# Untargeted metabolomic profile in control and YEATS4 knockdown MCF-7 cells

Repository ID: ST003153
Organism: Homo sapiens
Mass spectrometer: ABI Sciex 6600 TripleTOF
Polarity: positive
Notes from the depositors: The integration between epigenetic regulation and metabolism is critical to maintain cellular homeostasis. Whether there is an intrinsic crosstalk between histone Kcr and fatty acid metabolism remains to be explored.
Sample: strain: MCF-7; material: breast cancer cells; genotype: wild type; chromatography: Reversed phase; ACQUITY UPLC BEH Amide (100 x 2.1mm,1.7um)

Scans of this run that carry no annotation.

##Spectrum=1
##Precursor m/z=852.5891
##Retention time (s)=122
Product m/z  I(rel)
48.9804  32
86.1109  32
95.9038  32
104.1097  32
111.9213  32
116.8663  32
160.9884  32
184.0780  777
669.4959  63
754.5662  63
758.5903  158
776.6100  923
793.5183  63
852.5795  999

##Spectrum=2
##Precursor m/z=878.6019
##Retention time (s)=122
Product m/z  I(rel)
88.0228  275
162.2068  138
184.0761  688
285.0176  138
341.9738  138
404.2982  138
505.7962  138
529.0934  138
695.5185  275
732.5812  275
754.5856  413
835.5658  275
852.6083  999
860.6002  275

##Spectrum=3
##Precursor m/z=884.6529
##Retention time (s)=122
Product m/z  I(rel)
184.0780  235
878.5862  12
881.9178  12
884.6494  999

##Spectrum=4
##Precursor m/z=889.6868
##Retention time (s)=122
Product m/z  I(rel)
184.0799  324
185.0938  42
804.5861  64
884.6536  999
889.6893  569

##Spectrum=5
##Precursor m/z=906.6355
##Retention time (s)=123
Product m/z  I(rel)
49.9808  61
130.1641  61
166.0616  61
184.0780  182
189.9337  61
244.2748  61
256.0302  61
511.1264  121
726.5229  121
808.6373  121
820.7474  121
847.5315  243
889.6725  487
906.6248  999

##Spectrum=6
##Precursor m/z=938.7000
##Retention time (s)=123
Product m/z  I(rel)
40.9831  92
61.0619  92
132.1680  92
133.1003  92
133.9854  92
142.9340  92
146.1595  92
148.0840  92
184.0780  369
195.1207  92
212.9793  92
782.6058  184
906.6501  369
938.7128  999

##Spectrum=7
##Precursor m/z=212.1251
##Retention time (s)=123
Product m/z  I(rel)
62.9296  128
70.0704  128
71.0561  128
77.0424  128
86.9658  128
89.0634  256
92.0524  256
94.0711  639
119.0626  999
125.0774  798
151.0641  256
153.0675  256
195.1028  512
212.1267  384

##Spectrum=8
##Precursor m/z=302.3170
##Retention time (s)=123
Product m/z  I(rel)
54.9157  134
55.0553  134
60.0458  999
69.0705  134
81.0707  134
94.0697  267
109.0994  267
119.0657  267
195.0949  267
240.2758  267
254.2924  267
264.2350  267
266.2538  401
284.1070  267

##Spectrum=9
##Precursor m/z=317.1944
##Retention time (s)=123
Product m/z  I(rel)
44.0459  112
60.0458  112
70.0657  112
74.0619  224
86.1003  559
104.0723  224
115.0893  448
119.0902  224
136.0674  224
143.0918  224
147.0799  999
163.1513  224
208.1764  224
214.1189  224

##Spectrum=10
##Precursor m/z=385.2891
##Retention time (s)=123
Product m/z  I(rel)
67.0600  250
69.0751  250
79.0549  500
81.0745  500
83.0913  250
91.0586  500
95.0866  500
105.0726  999
117.0713  500
119.0887  500
130.0582  500
147.0816  749
171.1214  500
293.1967  500

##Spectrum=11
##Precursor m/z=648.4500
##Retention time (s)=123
Product m/z  I(rel)
79.0537  41
176.7820  41
184.0797  999
215.0103  41
240.1342  41
335.2729  41
439.2307  41
507.4912  41
592.3026  41
597.2380  41
614.4922  41
630.3645  41
631.3669  82
648.4488  513

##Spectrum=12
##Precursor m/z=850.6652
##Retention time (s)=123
Product m/z  I(rel)
70.0974  52
86.1043  52
91.0144  52
135.8576  52
182.1646  52
184.0759  684
185.0898  52
655.5757  104
752.5478  104
754.5693  104
787.4917  104
791.4879  104
846.6307  426
850.6593  999

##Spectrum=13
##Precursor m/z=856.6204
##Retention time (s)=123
Product m/z  I(rel)
54.9386  10
86.1003  10
161.1898  10
184.0778  279
185.0860  21
186.0873  10
673.5413  21
758.6012  21
791.4879  21
797.5527  52
838.5779  31
850.6593  74
854.6111  21
856.6213  999

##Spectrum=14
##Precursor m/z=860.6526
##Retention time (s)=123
Product m/z  I(rel)
184.0778  358
842.5872  14
858.6298  84
860.6530  999

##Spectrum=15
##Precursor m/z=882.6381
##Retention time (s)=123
Product m/z  I(rel)
184.0836  433
781.5832  34
823.5552  51
856.5802  34
860.6488  788
862.1584  34
882.6348  999

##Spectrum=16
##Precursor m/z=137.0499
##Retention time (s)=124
Product m/z  I(rel)
40.0688  149
43.9248  149
44.9629  149
46.8991  149
52.8975  149
82.0467  173
92.0551  173
93.0339  173
94.0697  347
95.0386  347
110.0159  347
119.0396  694
120.0430  999
122.0888  173

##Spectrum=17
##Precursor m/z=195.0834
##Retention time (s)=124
Product m/z  I(rel)
45.0336  500
58.0663  500
68.0279  500
70.0668  999
72.0595  500
82.0301  500
91.0546  500
109.0363  500
120.0291  500
125.0696  999
138.0235  500
150.0622  500
152.0729  500
168.0414  500

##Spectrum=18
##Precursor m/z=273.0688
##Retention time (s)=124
Product m/z  I(rel)
40.9309  500
69.0705  500
93.0773  500
114.0949  999
157.0487  428
159.0292  500
162.0742  428
165.0976  428
166.1013  500
183.0249  500
189.0784  999
194.0833  500
213.9935  500
227.1668  500

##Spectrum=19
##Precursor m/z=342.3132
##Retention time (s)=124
Product m/z  I(rel)
56.0683  137
65.0974  137
72.0857  137
96.0855  137
99.0533  274
102.0166  137
130.0309  137
191.0197  118
194.1049  118
230.0460  137
282.2883  999
289.0316  137
294.2347  137
298.0778  137

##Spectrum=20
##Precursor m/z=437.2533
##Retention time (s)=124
Product m/z  I(rel)
49.0335  158
78.9250  158
116.0729  158
123.1189  158
159.1143  158
178.2012  158
184.0797  158
211.0739  158
222.2498  158
267.2339  158
282.2788  158
309.7144  158
393.2324  317
437.2507  999

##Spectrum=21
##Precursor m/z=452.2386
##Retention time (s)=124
Product m/z  I(rel)
86.0990  59
89.0621  39
120.0830  999
132.1081  59
136.0657  79
146.0693  59
174.0644  59
233.1707  39
279.1730  183

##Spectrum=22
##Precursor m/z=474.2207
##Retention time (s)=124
Product m/z  I(rel)
72.1048  250
75.1057  250
120.0861  749
130.0598  250
165.0308  250
188.0672  250
193.1506  250
257.7463  250
279.1801  500
343.0815  250
360.0822  250
361.1310  999
404.3657  250
474.2143  999

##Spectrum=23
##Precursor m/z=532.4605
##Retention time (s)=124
Product m/z  I(rel)
55.0199  250
95.0879  250
104.9991  500
108.0451  250
121.9770  250
127.0752  250
135.0839  500
143.0212  999
161.0364  250
184.0740  250
193.2189  250
213.7510  250
256.9347  250
532.4537  749

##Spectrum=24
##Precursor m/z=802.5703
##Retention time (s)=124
Product m/z  I(rel)
82.9581  18
86.0964  36
146.9896  18
184.0778  352
199.8047  18
308.0571  18
335.7465  18
364.1954  18
376.1164  18
619.5016  54
661.5553  36
743.4882  153
784.6035  71
802.5813  999

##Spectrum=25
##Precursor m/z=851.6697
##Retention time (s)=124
Product m/z  I(rel)
69.0331  87
86.0951  87
87.0484  87
109.0334  87
120.1446  173
155.0719  87
184.0816  649
185.0879  87
186.0834  87
225.1168  87
743.4998  260
784.5956  173
802.5933  902
851.6638  999

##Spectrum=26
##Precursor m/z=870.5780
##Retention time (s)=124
Product m/z  I(rel)
86.1003  57
162.9575  57
184.0778  115
268.7155  57
277.7799  57
315.7287  57
469.9181  57
476.1812  57
729.6165  287
790.6420  115
811.5044  172
851.6761  287
852.6033  115
870.5723  999

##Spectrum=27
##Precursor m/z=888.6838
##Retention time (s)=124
Product m/z  I(rel)
49.9251  17
96.8847  17
149.9555  17
184.0778  340
185.0879  17
205.8934  17
255.9715  17
262.0670  17
729.6165  35
803.5730  35
830.5999  70
870.5764  93
885.9406  35
888.6826  999

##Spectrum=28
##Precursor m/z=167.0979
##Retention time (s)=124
Product m/z  I(rel)
81.0466  999
94.0683  59
122.0763  149
139.1038  49
150.0571  46

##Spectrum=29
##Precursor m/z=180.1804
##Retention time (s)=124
Product m/z  I(rel)
41.0398  82
45.0345  224
54.0350  82
55.0574  82
57.0714  164
61.0157  82
79.0587  82
81.0466  999
89.0595  82
91.0560  82
94.0629  82
97.9945  164
107.0511  360
122.0779  164

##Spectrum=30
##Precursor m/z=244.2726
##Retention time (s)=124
Product m/z  I(rel)
55.0553  749
57.0714  501
67.0566  295
69.0705  691
81.0707  690
83.0862  999
93.0705  328
95.0879  521
97.1020  539
107.0889  504
121.1047  540
130.0678  291
163.1513  459
180.1822  452

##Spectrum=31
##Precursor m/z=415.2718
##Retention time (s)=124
Product m/z  I(rel)
70.0645  225
86.0977  248
95.0866  34
107.0918  34
134.0877  271
141.1049  405
144.0685  45
157.1385  45
169.1033  999
185.1338  56
229.1601  105
247.1736  197
282.1938  137
300.2071  75

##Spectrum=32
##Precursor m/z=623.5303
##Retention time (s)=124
Product m/z  I(rel)
70.0657  599
103.8617  200
121.1109  200
134.0959  200
141.1049  799
169.1015  999
182.9603  200
184.0759  599
185.0783  200
229.1707  200
247.1736  400
339.2992  400
383.7233  400
623.5343  999

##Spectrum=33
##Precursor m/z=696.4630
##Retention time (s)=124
Product m/z  I(rel)
48.9794  250
89.0581  250
96.9069  250
109.1112  250
133.0888  500
177.1167  250
184.0874  250
186.0758  500
199.9557  250
345.9874  250
359.9355  250
431.7142  250
679.4263  500
696.4632  999

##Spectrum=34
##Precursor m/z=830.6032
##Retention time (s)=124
Product m/z  I(rel)
86.1003  8
146.9845  8
184.0797  195
647.5187  19
771.5222  78
812.5696  8
828.0461  8
830.5999  999

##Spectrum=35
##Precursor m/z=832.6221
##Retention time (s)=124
Product m/z  I(rel)
184.0816  328
830.5918  38
832.6223  999

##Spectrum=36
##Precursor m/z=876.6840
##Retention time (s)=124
Product m/z  I(rel)
184.0816  206
832.6182  999
876.6868  75

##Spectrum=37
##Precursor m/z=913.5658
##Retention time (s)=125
Product m/z  I(rel)
71.0751  154
184.0797  307
240.9581  154
366.7935  154
434.3463  154
483.1032  154
621.4305  154
643.0134  154
645.4926  154
700.4261  154
828.5598  765
846.5571  307
876.6244  461
913.5727  999

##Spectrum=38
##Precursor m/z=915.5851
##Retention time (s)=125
Product m/z  I(rel)
127.0768  189
134.9075  189
179.0841  189
184.0835  378
194.9222  189
233.1085  189
322.7519  189
521.8316  189
732.5690  378
828.5720  567
829.4986  378
830.6161  999
855.5768  378
913.6321  567

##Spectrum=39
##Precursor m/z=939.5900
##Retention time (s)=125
Product m/z  I(rel)
58.9283  333
115.1361  333
184.0759  333
249.2771  333
262.0533  333
299.3408  333
455.9366  333
468.7307  333
514.2698  333
611.5311  333
625.5608  333
830.5959  999
854.5988  666
915.6510  666

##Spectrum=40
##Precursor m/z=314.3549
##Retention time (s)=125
Product m/z  I(rel)
57.0735  200
72.0833  200
90.0983  200
103.0583  400
120.0923  200
136.0592  200
137.1367  200
181.1286  200
212.1574  200
233.7398  200
255.2435  200
256.2751  200
272.0941  200
314.3517  999

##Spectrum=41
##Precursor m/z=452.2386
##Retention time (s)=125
Product m/z  I(rel)
104.0551  48
120.0815  999
136.0641  48
146.0659  72
233.1750  48
279.1777  202

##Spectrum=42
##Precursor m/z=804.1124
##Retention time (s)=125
Product m/z  I(rel)
86.0977  34
184.0778  999
745.5014  55

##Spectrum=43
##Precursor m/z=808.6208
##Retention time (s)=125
Product m/z  I(rel)
184.0797  467
804.5892  21
808.6205  999

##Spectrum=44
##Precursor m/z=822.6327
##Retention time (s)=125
Product m/z  I(rel)
184.0759  672
185.0821  57
677.5813  38
681.5783  38
759.4917  38
763.5056  57
804.5772  76
808.6205  38
818.5900  190
822.6359  999

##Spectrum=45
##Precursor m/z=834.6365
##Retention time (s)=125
Product m/z  I(rel)
184.0797  296
834.6389  999

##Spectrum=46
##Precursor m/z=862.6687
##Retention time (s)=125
Product m/z  I(rel)
184.0797  374
860.6570  59
862.6661  999

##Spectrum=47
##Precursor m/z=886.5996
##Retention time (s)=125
Product m/z  I(rel)
184.0778  171
262.0601  35
862.6661  999

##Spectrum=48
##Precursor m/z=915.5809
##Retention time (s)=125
Product m/z  I(rel)
57.9978  163
66.9438  163
74.8793  163
89.1271  163
105.9734  163
151.0780  163
165.1933  163
184.0740  163
262.0647  325
273.0640  163
309.7392  163
830.5959  957
886.6560  809
915.5915  999

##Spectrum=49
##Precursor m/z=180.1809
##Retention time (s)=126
Product m/z  I(rel)
45.0336  666
56.9600  333
61.0113  333
69.0728  333
79.0537  333
81.0479  333
82.0670  333
91.0144  333
95.0345  333
96.0469  333
97.9945  999
107.0540  666
110.0557  333
153.0728  666

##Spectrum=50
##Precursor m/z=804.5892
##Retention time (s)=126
Product m/z  I(rel)
86.0991  11
184.0778  321
745.5053  26
800.5481  12
804.5852  999

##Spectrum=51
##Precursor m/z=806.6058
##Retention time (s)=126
Product m/z  I(rel)
184.0797  516
804.5852  65
806.5996  999

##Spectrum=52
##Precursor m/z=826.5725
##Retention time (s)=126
Product m/z  I(rel)
44.0087  25
72.0308  25
82.9427  25
86.1004  25
109.1273  25
111.0368  25
127.9734  25
184.0797  123
348.4307  49
675.5927  49
767.4951  283
808.5605  49
816.5848  136
826.5667  999

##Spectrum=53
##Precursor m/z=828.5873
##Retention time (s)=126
Product m/z  I(rel)
86.0991  26
156.0166  9
160.0375  9
184.0816  59
195.0655  9
225.1885  9
242.1464  9
274.7456  9
645.4998  35
767.4990  17
769.5054  182
810.5719  17
826.5707  62
828.5760  999

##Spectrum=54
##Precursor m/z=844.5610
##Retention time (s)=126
Product m/z  I(rel)
126.8519  46
177.2046  46
184.0874  93
185.0936  46
222.0445  46
227.0461  46
240.0863  46
273.7751  93
703.5912  397
769.5132  186
785.4620  232
786.6519  93
828.5639  999
844.5710  830

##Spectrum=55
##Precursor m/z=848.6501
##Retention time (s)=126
Product m/z  I(rel)
70.0727  70
72.0905  70
97.8569  70
123.0597  70
124.8324  70
184.0759  999
258.9322  141
504.3554  141
707.6230  141
785.5053  141
789.5280  141
805.5622  141
830.5757  141
844.5914  280

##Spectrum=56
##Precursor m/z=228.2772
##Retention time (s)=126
Product m/z  I(rel)
72.9666  999
78.0473  999
85.9948  999
97.0868  999
99.0631  999
108.0918  999
115.0652  999
119.8952  999
136.9294  999
143.0683  999
144.0668  999
156.9008  999
162.1351  999
166.0253  999

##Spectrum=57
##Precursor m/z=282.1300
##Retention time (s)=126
Product m/z  I(rel)
43.0177  45
56.0525  45
57.0704  45
67.0267  45
70.9270  45
76.0857  45
79.0749  90
88.0029  45
93.9185  45
113.0465  45
121.0846  45
123.0643  45
134.9843  45
150.0829  999

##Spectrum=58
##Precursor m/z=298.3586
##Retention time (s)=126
Product m/z  I(rel)
97.0287  42
136.0657  999
298.3593  352

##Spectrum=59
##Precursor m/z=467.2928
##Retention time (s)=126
Product m/z  I(rel)
94.0234  250
136.0674  500
155.0141  250
211.0413  250
253.9854  250
262.1853  250
286.7496  250
293.7360  250
295.2191  250
298.3569  999
307.8253  250
312.2796  250
313.2937  999
342.1242  250

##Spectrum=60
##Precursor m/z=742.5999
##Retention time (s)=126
Product m/z  I(rel)
81.8902  34
83.0708  34
98.9806  34
105.9879  34
125.0036  34
136.9639  34
148.0035  34
151.1747  34
184.0797  999
204.9367  34
220.0053  34
599.5414  68
601.5320  580
683.4471  137
